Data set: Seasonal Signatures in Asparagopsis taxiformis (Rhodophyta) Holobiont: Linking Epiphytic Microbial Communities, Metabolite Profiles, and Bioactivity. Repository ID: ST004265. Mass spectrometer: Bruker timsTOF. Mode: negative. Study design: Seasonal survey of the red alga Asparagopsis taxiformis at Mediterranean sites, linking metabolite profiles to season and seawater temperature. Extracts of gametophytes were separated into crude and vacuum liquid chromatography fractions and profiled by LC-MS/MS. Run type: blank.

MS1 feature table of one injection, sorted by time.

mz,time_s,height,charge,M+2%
370.8900,10,1.2e3,-,-
310.8784,12,1.3e3,-,-
361.8671,13,1.1e3,-,-
304.9187,16,1.4e3,-,-
244.9055,20,1.3e3,-,-
346.8467,26,1.6e3,-,-
452.8115,28,1.6e3,-,-
410.8234,28,1.4e3,-,-
564.7922,29,1.5e3,-,-
606.7806,32,1.5e3,-,-
310.9352,32,1.4e3,-,-
264.9083,33,1.4e3,-,-
450.8413,33,1.3e3,-,-
414.8487,40,1.3e3,-,-
452.8120,48,1.1e3,-,-
204.9133,61,1.6e3,-,-
174.9925,65,1.4e3,-,-
346.8476,68,1.4e3,-,-
344.8778,70,1.3e3,-,-
341.8698,71,1.5e3,-,-
361.8670,73,1.4e3,-,-
116.9507,77,1.5e3,-,-
364.8744,78,1.4e3,-,-
370.8894,78,1.3e3,-,-
414.8478,82,1.3e3,-,-
440.8607,85,1.5e3,-,-
361.8669,87,1.5e3,-,-
346.8474,90,1.1e3,-,-
198.9542,97,1.4e3,-,-
310.8782,104,1.4e3,-,-
204.9133,109,1.5e3,-,-
341.8699,113,1.4e3,-,-
376.9072,113,1.2e3,-,-
255.9019,123,1.3e3,-,-
344.8773,128,1.2e3,-,-
361.8663,131,1.4e3,-,-
198.9539,136,1.2e3,-,-
440.8604,143,1.4e3,-,-
270.9427,145,1.4e3,-,-
310.8784,146,1.2e3,-,-
